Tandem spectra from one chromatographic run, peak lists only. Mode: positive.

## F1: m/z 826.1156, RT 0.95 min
ProductMz | 622.027 | 188.072 | 623.031 | 205.098 | 209.080 | 189.073 | 644.014 | 206.099
Rel. Int. | 100 | 31 | 17 | 15 | 14 | 7 | 5 | 4

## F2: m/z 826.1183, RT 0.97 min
ProductMz | 622.029 | 188.071 | 623.030 | 205.098 | 146.060 | 189.077 | 540.007
Rel. Int. | 100 | 41 | 17 | 15 | 4 | 4 | 3

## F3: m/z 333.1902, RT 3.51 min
ProductMz | 333.189 | 123.083 | 137.096 | 81.072 | 225.066 | 198.024
Rel. Int. | 100 | 13 | 7 | 7 | 6 | 6

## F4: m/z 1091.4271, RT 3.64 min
ProductMz | 740.283 | 497.202 | 869.332 | 741.287 | 611.244 | 382.174 | 852.304 | 373.135 | 1091.429 | 566.223 | 723.276 | 870.333 | 612.239 | 1074.400 | 909.324 | 240.137 | 824.310 | 594.216
Rel. Int. | 100 | 35 | 32 | 30 | 29 | 23 | 18 | 18 | 17 | 17 | 16 | 15 | 15 | 13 | 13 | 13 | 12 | 12

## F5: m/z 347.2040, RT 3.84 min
ProductMz | 347.205 | 159.118 | 123.082 | 123.041 | 109.100 | 97.065 | 109.066 | 111.047 | 157.086
Rel. Int. | 100 | 8 | 8 | 6 | 6 | 5 | 5 | 4 | 4

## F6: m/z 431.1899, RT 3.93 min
ProductMz | 216.124 | 159.067 | 115.039 | 209.080 | 217.126 | 123.119 | 197.080 | 160.070 | 84.082 | 176.095 | 139.010 | 99.045
Rel. Int. | 100 | 34 | 15 | 9 | 9 | 8 | 7 | 6 | 6 | 4 | 4 | 4

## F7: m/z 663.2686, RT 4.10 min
ProductMz | 120.082 | 253.120 | 240.134 | 382.174 | 329.159 | 121.085 | 337.149 | 268.129 | 327.091 | 497.197 | 403.194 | 123.042 | 103.056 | 408.153
Rel. Int. | 100 | 17 | 10 | 7 | 7 | 6 | 5 | 5 | 5 | 5 | 4 | 3 | 3 | 3

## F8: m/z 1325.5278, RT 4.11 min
ProductMz | 740.285 | 1073.414 | 926.351 | 869.327 | 741.281 | 1074.419 | 852.298 | 611.244 | 927.354 | 1220.482 | 497.201 | 870.321 | 909.313 | 244.092 | 373.135 | 910.323 | 1045.425 | 1046.428
Rel. Int. | 100 | 67 | 54 | 45 | 36 | 36 | 31 | 31 | 31 | 29 | 28 | 21 | 18 | 17 | 17 | 16 | 16 | 15

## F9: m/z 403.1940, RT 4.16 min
ProductMz | 197.078 | 255.123 | 183.069 | 97.065 | 209.082 | 137.059 | 233.076 | 123.043 | 271.118 | 211.096 | 227.060 | 198.089
Rel. Int. | 100 | 82 | 63 | 53 | 53 | 49 | 44 | 43 | 40 | 40 | 36 | 34

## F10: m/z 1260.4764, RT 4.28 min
ProductMz | 1260.474 | 209.082 | 657.699 | 477.227 | 764.288 | 891.300
Rel. Int. | 100 | 6 | 6 | 5 | 5 | 5

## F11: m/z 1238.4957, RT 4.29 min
ProductMz | 740.281 | 741.276 | 926.352 | 869.322 | 1073.418 | 497.201 | 611.243 | 1074.420 | 382.171 | 927.340 | 909.317 | 870.321 | 612.242 | 852.300 | 1075.401 | 742.277 | 853.308 | 244.093
Rel. Int. | 100 | 47 | 35 | 34 | 31 | 30 | 30 | 28 | 27 | 26 | 25 | 24 | 23 | 20 | 20 | 19 | 17 | 17

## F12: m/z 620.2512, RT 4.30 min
ProductMz | 540.006 | 477.990 | 558.019 | 475.994 | 393.971 | 455.989 | 413.977 | 415.972 | 541.009 | 331.954 | 351.961 | 289.946 | 120.082 | 478.989 | 269.940 | 333.951 | 353.959 | 457.985
Rel. Int. | 100 | 38 | 32 | 21 | 21 | 18 | 13 | 13 | 11 | 11 | 8 | 6 | 5 | 5 | 5 | 5 | 4 | 4

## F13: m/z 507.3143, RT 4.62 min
ProductMz | 507.315 | 505.296 | 123.042 | 267.120 | 209.077 | 123.082 | 153.021 | 237.116 | 139.076 | 137.060 | 295.117 | 181.081 | 281.136 | 139.007 | 169.088 | 295.149 | 269.137 | 179.068
Rel. Int. | 100 | 14 | 7 | 4 | 3 | 3 | 3 | 3 | 3 | 3 | 3 | 2 | 2 | 2 | 2 | 2 | 2 | 2

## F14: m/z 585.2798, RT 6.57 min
ProductMz | 299.143 | 123.043 | 209.080 | 137.059 | 300.142 | 123.082 | 323.149 | 311.148 | 195.102 | 183.064 | 235.134 | 255.128 | 193.083 | 329.160 | 267.127 | 295.156 | 341.160 | 179.109
Rel. Int. | 100 | 31 | 30 | 28 | 27 | 21 | 21 | 19 | 18 | 16 | 16 | 14 | 14 | 14 | 14 | 14 | 13 | 13

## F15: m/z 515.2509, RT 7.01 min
ProductMz | 459.253 | 104.109 | 313.277 | 460.257 | 146.984 | 478.333 | 123.042 | 184.075 | 255.122 | 269.141 | 123.084 | 181.087 | 137.059 | 86.099 | 267.122 | 133.089 | 195.101 | 179.107
Rel. Int. | 100 | 42 | 21 | 15 | 12 | 7 | 6 | 6 | 5 | 5 | 5 | 5 | 4 | 4 | 4 | 4 | 4 | 4

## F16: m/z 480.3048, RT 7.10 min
ProductMz | 339.287 | 340.291 | 308.291 | 123.041 | 123.079 | 181.082 | 95.086 | 109.064 | 237.110 | 193.083 | 97.065 | 293.133 | 277.138 | 253.105 | 155.010 | 173.019 | 197.080 | 255.121
Rel. Int. | 100 | 36 | 18 | 18 | 10 | 9 | 8 | 8 | 8 | 8 | 8 | 7 | 7 | 7 | 6 | 6 | 6 | 6

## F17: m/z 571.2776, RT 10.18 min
ProductMz | 123.043 | 329.159 | 181.086 | 197.080 | 237.111 | 137.059 | 209.079 | 267.123 | 195.100 | 255.121 | 123.081 | 253.106 | 313.166 | 311.149 | 325.162 | 223.097 | 97.065 | 323.146
Rel. Int. | 100 | 94 | 76 | 70 | 61 | 56 | 50 | 50 | 49 | 46 | 46 | 40 | 35 | 34 | 33 | 32 | 31 | 31

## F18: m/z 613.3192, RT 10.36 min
ProductMz | 123.044 | 329.160 | 181.086 | 313.166 | 209.079 | 341.158 | 195.101 | 137.058 | 237.110 | 197.080 | 311.149 | 253.106 | 123.082 | 255.123 | 183.063 | 295.152 | 223.096 | 267.124
Rel. Int. | 100 | 98 | 88 | 73 | 67 | 64 | 62 | 62 | 62 | 54 | 51 | 51 | 49 | 48 | 45 | 39 | 38 | 36

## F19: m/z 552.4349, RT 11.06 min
ProductMz | 460.372 | 550.630 | 157.102 | 119.087 | 171.118 | 133.102 | 145.101 | 121.101 | 175.149 | 123.081 | 135.118 | 124.088 | 173.134 | 123.042 | 159.117 | 197.134 | 123.117 | 211.151
Rel. Int. | 100 | 94 | 89 | 79 | 74 | 72 | 70 | 66 | 65 | 65 | 60 | 59 | 54 | 53 | 52 | 48 | 48 | 44

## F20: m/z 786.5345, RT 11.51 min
ProductMz | 124.088 | 551.332 | 607.394 | 495.267 | 663.455 | 608.397 | 664.456 | 552.331 | 184.076 | 125.089 | 181.086 | 237.112 | 425.220 | 123.042 | 97.065 | 223.096 | 255.120 | 496.274
Rel. Int. | 100 | 50 | 49 | 38 | 37 | 19 | 19 | 16 | 14 | 12 | 11 | 10 | 9 | 8 | 8 | 7 | 7 | 7

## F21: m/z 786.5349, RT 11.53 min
ProductMz | 124.088 | 607.393 | 551.331 | 663.457 | 495.270 | 608.395 | 664.458 | 552.333 | 496.271 | 125.091 | 184.075 | 439.206 | 255.122 | 387.200 | 195.101 | 123.044 | 137.058 | 209.080
Rel. Int. | 100 | 48 | 39 | 30 | 27 | 21 | 20 | 14 | 11 | 8 | 7 | 6 | 6 | 5 | 5 | 4 | 4 | 4

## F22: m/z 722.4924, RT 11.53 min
ProductMz | 551.330 | 607.393 | 495.267 | 663.454 | 552.333 | 608.397 | 496.271 | 664.459 | 685.437 | 439.204 | 553.337 | 609.398 | 665.463 | 440.210 | 686.443 | 123.043 | 329.156 | 123.081
Rel. Int. | 100 | 100 | 86 | 67 | 42 | 41 | 29 | 26 | 22 | 14 | 9 | 9 | 8 | 6 | 5 | 4 | 4 | 3

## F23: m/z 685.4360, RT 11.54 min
ProductMz | 685.438 | 255.123 | 329.159 | 123.043 | 197.081 | 97.065 | 181.085 | 369.188 | 123.081 | 387.198 | 311.149 | 195.102 | 124.088 | 223.097 | 209.081 | 323.148 | 267.121 | 385.186
Rel. Int. | 100 | 5 | 5 | 5 | 4 | 4 | 4 | 3 | 3 | 3 | 3 | 3 | 3 | 3 | 3 | 3 | 2 | 2

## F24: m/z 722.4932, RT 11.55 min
ProductMz | 551.331 | 495.269 | 607.393 | 663.455 | 608.396 | 552.335 | 496.271 | 664.458 | 439.206 | 685.437 | 665.460 | 609.398 | 553.335 | 440.208 | 497.275 | 686.443 | 123.081 | 383.142
Rel. Int. | 100 | 100 | 83 | 55 | 36 | 33 | 30 | 26 | 19 | 18 | 7 | 6 | 5 | 5 | 5 | 4 | 3 | 3

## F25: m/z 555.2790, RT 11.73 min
ProductMz | 124.087 | 123.082 | 123.043 | 181.087 | 195.099 | 97.065 | 251.128 | 237.110 | 553.292 | 555.287 | 221.115 | 139.075 | 197.081 | 255.120 | 95.087 | 193.085 | 99.045 | 253.148
Rel. Int. | 100 | 52 | 49 | 38 | 31 | 30 | 27 | 25 | 25 | 24 | 23 | 23 | 23 | 22 | 20 | 20 | 20 | 20

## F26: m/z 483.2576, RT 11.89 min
ProductMz | 124.088 | 123.043 | 123.081 | 237.111 | 295.152 | 139.075 | 235.132 | 139.111 | 179.109 | 181.087 | 277.144 | 351.181 | 197.079 | 137.096 | 153.093 | 125.095 | 210.083 | 209.080
Rel. Int. | 100 | 33 | 32 | 24 | 14 | 14 | 12 | 11 | 11 | 11 | 11 | 11 | 11 | 11 | 10 | 10 | 10 | 10

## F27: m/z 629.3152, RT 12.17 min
ProductMz | 329.159 | 181.084 | 123.043 | 255.123 | 313.165 | 197.079 | 209.079 | 195.101 | 341.158 | 325.164 | 323.145 | 137.059 | 183.067 | 237.112 | 211.096 | 123.083 | 311.148 | 295.152
Rel. Int. | 100 | 55 | 45 | 42 | 41 | 40 | 34 | 26 | 25 | 25 | 23 | 21 | 21 | 20 | 20 | 20 | 19 | 17

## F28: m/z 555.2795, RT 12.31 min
ProductMz | 123.043 | 181.085 | 137.060 | 255.125 | 237.109 | 311.147 | 253.106 | 295.157 | 555.280 | 313.165 | 195.100 | 309.133 | 251.126 | 235.129 | 267.121 | 553.266 | 193.086 | 197.080
Rel. Int. | 100 | 67 | 49 | 45 | 39 | 38 | 38 | 36 | 35 | 34 | 33 | 31 | 29 | 29 | 29 | 27 | 27 | 27

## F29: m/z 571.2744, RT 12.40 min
ProductMz | 123.042 | 181.084 | 329.157 | 237.110 | 197.079 | 255.122 | 253.105 | 193.085 | 221.116 | 311.146 | 137.058 | 195.100 | 267.121 | 313.161 | 209.080 | 223.094 | 183.062 | 295.156
Rel. Int. | 100 | 91 | 81 | 56 | 56 | 53 | 50 | 49 | 45 | 44 | 41 | 39 | 39 | 39 | 38 | 36 | 32 | 32

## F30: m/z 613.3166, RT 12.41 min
ProductMz | 329.159 | 123.042 | 181.084 | 341.159 | 295.152 | 209.082 | 311.147 | 195.099 | 137.058 | 237.111 | 313.164 | 197.080 | 323.149 | 255.122 | 325.162 | 309.132 | 193.083 | 183.065
Rel. Int. | 100 | 79 | 64 | 57 | 45 | 45 | 44 | 43 | 41 | 39 | 37 | 36 | 32 | 29 | 26 | 26 | 26 | 26

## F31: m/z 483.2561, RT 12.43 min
ProductMz | 123.044 | 209.080 | 181.084 | 237.111 | 195.100 | 295.152 | 483.260 | 193.085 | 197.080 | 137.058 | 121.064 | 179.070 | 235.134 | 177.090 | 481.246 | 124.088 | 223.094 | 251.130
Rel. Int. | 100 | 66 | 56 | 49 | 40 | 40 | 39 | 38 | 35 | 34 | 33 | 33 | 32 | 31 | 29 | 28 | 28 | 28

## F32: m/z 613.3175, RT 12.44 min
ProductMz | 329.160 | 123.043 | 237.110 | 255.122 | 181.086 | 313.163 | 295.153 | 137.058 | 195.101 | 197.079 | 311.150 | 193.085 | 341.162 | 223.096 | 209.079 | 183.064 | 309.169 | 309.133
Rel. Int. | 100 | 72 | 70 | 68 | 65 | 64 | 63 | 53 | 51 | 50 | 50 | 44 | 42 | 40 | 37 | 35 | 34 | 33

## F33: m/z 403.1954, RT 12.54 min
ProductMz | 255.123 | 123.042 | 197.079 | 183.064 | 137.059 | 181.087 | 329.155 | 211.098 | 269.137 | 253.146 | 165.054 | 271.117 | 313.163 | 213.111 | 401.184 | 317.253 | 123.081 | 237.114
Rel. Int. | 100 | 51 | 45 | 32 | 23 | 22 | 17 | 17 | 14 | 14 | 13 | 13 | 11 | 9 | 9 | 9 | 9 | 9

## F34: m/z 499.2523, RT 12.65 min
ProductMz | 123.042 | 181.085 | 255.122 | 209.079 | 195.100 | 197.080 | 183.064 | 193.086 | 295.154 | 237.111 | 253.105 | 499.249 | 137.059 | 235.131 | 251.126 | 267.120 | 177.089 | 309.166
Rel. Int. | 100 | 75 | 60 | 51 | 50 | 41 | 37 | 36 | 36 | 33 | 32 | 32 | 32 | 30 | 30 | 29 | 29 | 27

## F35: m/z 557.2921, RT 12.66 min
ProductMz | 181.085 | 123.043 | 209.079 | 137.058 | 195.100 | 295.152 | 237.111 | 311.150 | 197.080 | 223.096 | 313.163 | 255.122 | 193.086 | 235.131 | 267.121 | 253.145 | 309.169 | 251.126
Rel. Int. | 100 | 94 | 76 | 68 | 63 | 53 | 52 | 49 | 47 | 43 | 42 | 41 | 36 | 34 | 32 | 32 | 31 | 31

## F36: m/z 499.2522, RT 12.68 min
ProductMz | 123.043 | 181.084 | 255.121 | 237.114 | 197.079 | 195.101 | 223.095 | 193.083 | 137.059 | 183.064 | 179.070 | 209.079 | 267.122 | 235.132 | 251.128 | 295.154 | 138.064 | 309.168
Rel. Int. | 100 | 83 | 82 | 47 | 47 | 42 | 40 | 39 | 38 | 38 | 36 | 33 | 28 | 28 | 27 | 27 | 25 | 24

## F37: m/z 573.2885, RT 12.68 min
ProductMz | 329.160 | 197.079 | 123.043 | 181.084 | 255.121 | 195.100 | 137.058 | 237.112 | 313.164 | 209.080 | 251.129 | 267.123 | 183.063 | 311.145 | 193.085 | 253.141 | 571.304 | 165.054
Rel. Int. | 100 | 88 | 82 | 68 | 61 | 52 | 45 | 44 | 39 | 34 | 33 | 32 | 27 | 27 | 26 | 24 | 24 | 24

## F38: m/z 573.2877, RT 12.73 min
ProductMz | 329.159 | 255.122 | 123.043 | 181.084 | 137.058 | 197.080 | 195.100 | 209.079 | 313.165 | 237.112 | 311.147 | 267.120 | 251.125 | 295.152 | 223.096 | 193.084 | 253.105 | 179.068
Rel. Int. | 100 | 69 | 67 | 52 | 46 | 41 | 36 | 26 | 24 | 23 | 23 | 22 | 21 | 21 | 20 | 20 | 18 | 18

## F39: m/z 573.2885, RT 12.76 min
ProductMz | 329.159 | 181.085 | 255.122 | 197.080 | 137.058 | 123.043 | 195.100 | 573.286 | 237.110 | 295.154 | 223.096 | 313.163 | 209.078 | 253.105 | 235.132 | 330.163 | 571.508 | 253.141
Rel. Int. | 100 | 89 | 79 | 63 | 62 | 62 | 58 | 41 | 40 | 40 | 39 | 36 | 31 | 30 | 29 | 29 | 28 | 25

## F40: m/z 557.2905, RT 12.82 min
ProductMz | 123.043 | 181.085 | 137.058 | 255.122 | 195.100 | 197.080 | 237.111 | 209.078 | 313.163 | 311.150 | 557.289 | 223.096 | 179.070 | 235.132 | 183.064 | 295.154 | 221.118 | 253.105
Rel. Int. | 100 | 87 | 77 | 75 | 75 | 68 | 67 | 60 | 48 | 44 | 40 | 37 | 36 | 36 | 36 | 34 | 34 | 33

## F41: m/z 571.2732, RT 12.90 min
ProductMz | 123.042 | 329.159 | 255.121 | 197.079 | 137.058 | 181.085 | 195.098 | 209.080 | 311.146 | 313.165 | 237.110 | 295.151 | 325.164 | 223.097 | 183.064 | 251.125 | 179.068 | 267.122
Rel. Int. | 100 | 81 | 69 | 66 | 63 | 60 | 54 | 46 | 35 | 33 | 33 | 32 | 31 | 30 | 29 | 28 | 28 | 27

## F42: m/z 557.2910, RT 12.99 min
ProductMz | 181.085 | 123.043 | 209.079 | 313.162 | 195.101 | 255.122 | 197.080 | 557.294 | 295.151 | 193.085 | 223.094 | 237.109 | 253.142 | 211.096 | 297.130 | 251.126 | 239.126 | 253.103
Rel. Int. | 100 | 92 | 61 | 60 | 60 | 60 | 59 | 54 | 53 | 51 | 48 | 45 | 43 | 41 | 39 | 36 | 36 | 35

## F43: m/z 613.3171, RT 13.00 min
ProductMz | 329.158 | 123.042 | 137.058 | 181.085 | 237.111 | 209.079 | 313.163 | 197.079 | 195.100 | 341.156 | 255.122 | 311.148 | 325.165 | 295.151 | 223.096 | 183.064 | 267.121 | 193.085
Rel. Int. | 100 | 95 | 62 | 62 | 59 | 58 | 50 | 49 | 48 | 46 | 44 | 39 | 35 | 35 | 32 | 31 | 28 | 28

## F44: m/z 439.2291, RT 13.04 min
ProductMz | 123.043 | 209.078 | 237.110 | 251.126 | 177.089 | 193.084 | 223.096 | 181.083 | 121.064 | 439.230 | 437.212 | 179.069 | 195.100 | 137.058 | 163.074 | 235.133 | 307.151 | 183.064
Rel. Int. | 100 | 84 | 78 | 63 | 60 | 57 | 52 | 51 | 50 | 48 | 45 | 44 | 39 | 38 | 37 | 35 | 35 | 33

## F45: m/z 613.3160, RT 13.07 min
ProductMz | 123.043 | 329.159 | 181.084 | 237.111 | 209.080 | 195.101 | 137.058 | 255.121 | 313.161 | 197.080 | 295.153 | 341.158 | 323.147 | 311.146 | 613.318 | 325.164 | 295.117 | 369.191
Rel. Int. | 100 | 97 | 85 | 70 | 68 | 67 | 64 | 57 | 56 | 51 | 48 | 47 | 38 | 36 | 34 | 34 | 31 | 31

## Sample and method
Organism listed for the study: Homo sapiens
Instrument: maXis
Method: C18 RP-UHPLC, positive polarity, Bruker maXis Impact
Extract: ethanol
Title: CIAO C18-LC-MS/MS Positive Polarity
